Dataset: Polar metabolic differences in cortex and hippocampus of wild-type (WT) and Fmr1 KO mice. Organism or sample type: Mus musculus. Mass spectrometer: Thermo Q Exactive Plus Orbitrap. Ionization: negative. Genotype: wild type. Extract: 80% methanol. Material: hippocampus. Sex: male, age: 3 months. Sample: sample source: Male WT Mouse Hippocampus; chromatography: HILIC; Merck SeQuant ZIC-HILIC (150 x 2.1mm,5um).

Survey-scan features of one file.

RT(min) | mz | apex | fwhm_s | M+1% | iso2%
10.17 | 184.985 | 1.3e7 | 29 | 4 | -
10.17 | 135.029 | 9.6e6 | 20 | - | -
10.17 | 207.014 | 1.5e6 | 23 | 7 | -
10.17 | 117.018 | 5.9e5 | 34 | - | -
10.19 | 78.958 | 6.7e6 | 11 | - | -
10.21 | 152.985 | 5.7e5 | 14 | - | -
10.24 | 106.040 | 1.4e6 | 7 | - | -
10.24 | 107.035 | 6.5e5 | 6 | - | -
10.24 | 393.008 | 5.7e5 | 20 | - | -
10.26 | 362.051 | 1.6e7 | 19 | 10 | 2
10.28 | 89.023 | 8.0e6 | 14 | - | -
10.28 | 102.055 | 9.3e5 | 7 | - | -
10.28 | 180.521 | 5.0e5 | 19 | - | -
10.31 | 128.034 | 1.5e6 | 19 | - | -
10.33 | 76.969 | 6.6e5 | 7 | - | -
10.34 | 241.059 | 5.5e5 | 20 | - | -
10.38 | 489.077 | 8.6e6 | 22 | 16 | 4
10.38 | 94.979 | 1.8e6 | 4 | - | -
10.38 | 563.113 | 1.5e6 | 23 | 21 | -
10.38 | 93.033 | 1.4e6 | 186 | - | -
10.38 | 151.037 | 4.7e5 | 19 | - | -
10.41 | 535.085 | 5.6e5 | 26 | 41 | -
10.43 | 259.022 | 6.2e6 | 36 | - | -
10.43 | 370.978 | 1.7e6 | 19 | 8 | -
10.46 | 445.015 | 8.7e5 | 20 | 11 | 4
10.48 | 205.035 | 2.2e6 | 22 | - | -
10.50 | 89.023 | 6.9e6 | 12 | - | -
10.50 | 94.979 | 1.8e6 | 7 | - | -
10.50 | 102.055 | 8.3e5 | 58 | 6 | -
10.52 | 241.012 | 7.0e5 | 16 | 6 | -
10.55 | 471.066 | 1.1e6 | 13 | 15 | -
10.57 | 89.023 | 6.5e6 | 4 | - | -
10.57 | 135.029 | 1.7e6 | 12 | - | -
10.57 | 289.068 | 6.9e5 | 14 | 11 | 3
10.58 | 271.057 | 5.1e5 | 13 | 11 | 2
10.62 | 76.969 | 7.0e5 | 42 | - | -
10.67 | 353.004 | 3.5e6 | 19 | 8 | 3
10.74 | 89.023 | 6.3e6 | 9 | - | -
10.74 | 128.034 | 7.2e5 | 22 | - | -
10.74 | 226.941 | 5.5e5 | 31 | - | -
10.77 | 78.958 | 4.2e6 | 15 | - | -
10.77 | 166.974 | 3.5e6 | 22 | 4 | -
10.79 | 611.145 | 1.1e7 | 20 | 27 | 10
10.79 | 305.069 | 2.5e6 | 19 | 23 | -
10.79 | 334.958 | 7.8e5 | 17 | 7 | -
10.84 | 244.952 | 7.0e5 | 16 | - | -
10.89 | 96.959 | 4.9e5 | 6 | - | -
10.91 | 588.075 | 4.8e5 | 19 | 20 | 5
10.92 | 275.017 | 8.8e5 | 17 | - | -
10.92 | 261.073 | 5.0e5 | 19 | 9 | -
10.94 | 89.023 | 5.4e6 | 16 | - | -
10.96 | 264.952 | 5.5e5 | 23 | - | -
11.04 | 442.017 | 8.4e6 | 20 | 11 | 3
11.06 | 106.040 | 1.3e6 | 9 | 7 | -
11.08 | 78.958 | 1.4e6 | 4 | - | -
11.08 | 128.034 | 5.7e5 | 68 | - | -
11.13 | 173.008 | 1.3e6 | 23 | 7 | -
11.13 | 85.028 | 5.0e5 | 9 | - | -
11.15 | 111.008 | 6.0e6 | 26 | 5 | -
11.15 | 129.018 | 8.9e5 | 26 | - | -
11.15 | 87.007 | 6.3e5 | 7 | - | -
11.18 | 191.019 | 4.8e7 | 26 | 7 | 2
11.18 | 89.023 | 5.1e6 | 14 | - | -
11.18 | 96.959 | 3.0e6 | 19 | - | -
11.30 | 94.979 | 2.1e6 | 51 | - | -
11.30 | 138.970 | 6.8e5 | 25 | - | -
11.32 | 230.529 | 1.3e6 | 19 | 17 | -
11.32 | 107.035 | 5.2e5 | 13 | - | -
11.35 | 205.035 | 1.6e6 | 19 | - | -
11.37 | 462.067 | 1.9e6 | 19 | 16 | 3
11.37 | 604.070 | 1.4e6 | 16 | 18 | 5
11.37 | 102.055 | 7.5e5 | 110 | - | -
11.37 | 368.999 | 4.9e5 | 24 | 9 | 4
11.59 | 94.979 | 1.7e6 | 13 | - | -
11.64 | 106.040 | 1.4e6 | 9 | - | -
11.64 | 107.035 | 6.1e5 | 9 | - | -
11.66 | 259.022 | 5.8e5 | 19 | 8 | -
11.67 | 338.989 | 9.0e6 | 19 | 7 | 2
11.67 | 360.971 | 5.0e5 | 21 | - | -
11.69 | 168.990 | 6.6e5 | 22 | - | -
11.78 | 320.978 | 8.9e5 | 17 | 8 | 3
11.90 | 89.023 | 4.0e6 | 19 | - | -
11.93 | 106.040 | 1.1e6 | 15 | - | -
11.93 | 85.028 | 4.7e5 | 9 | - | -
11.95 | 521.984 | 2.0e6 | 20 | 12 | -
12.00 | 579.028 | 1.0e6 | 16 | 17 | 5
12.00 | 237.007 | 7.0e5 | 15 | - | -
12.02 | 129.018 | 9.0e5 | 19 | 5 | -
12.02 | 85.028 | 5.2e5 | 12 | 5 | -
12.22 | 106.040 | 1.9e6 | 6 | 6 | -
12.22 | 107.035 | 7.9e5 | 6 | - | -
12.22 | 109.039 | 5.2e5 | 6 | - | -
12.32 | 106.040 | 1.0e6 | 9 | - | -
12.34 | 89.023 | 3.6e6 | 13 | - | -
12.58 | 145.097 | 3.3e6 | 22 | - | -
12.61 | 320.062 | 7.5e6 | 17 | 12 | 2
12.61 | 302.052 | 5.5e6 | 17 | 12 | -
12.61 | 240.051 | 1.6e6 | 17 | 12 | 1
12.61 | 96.968 | 7.5e5 | 6 | - | -
12.61 | 110.023 | 5.8e5 | 16 | - | -
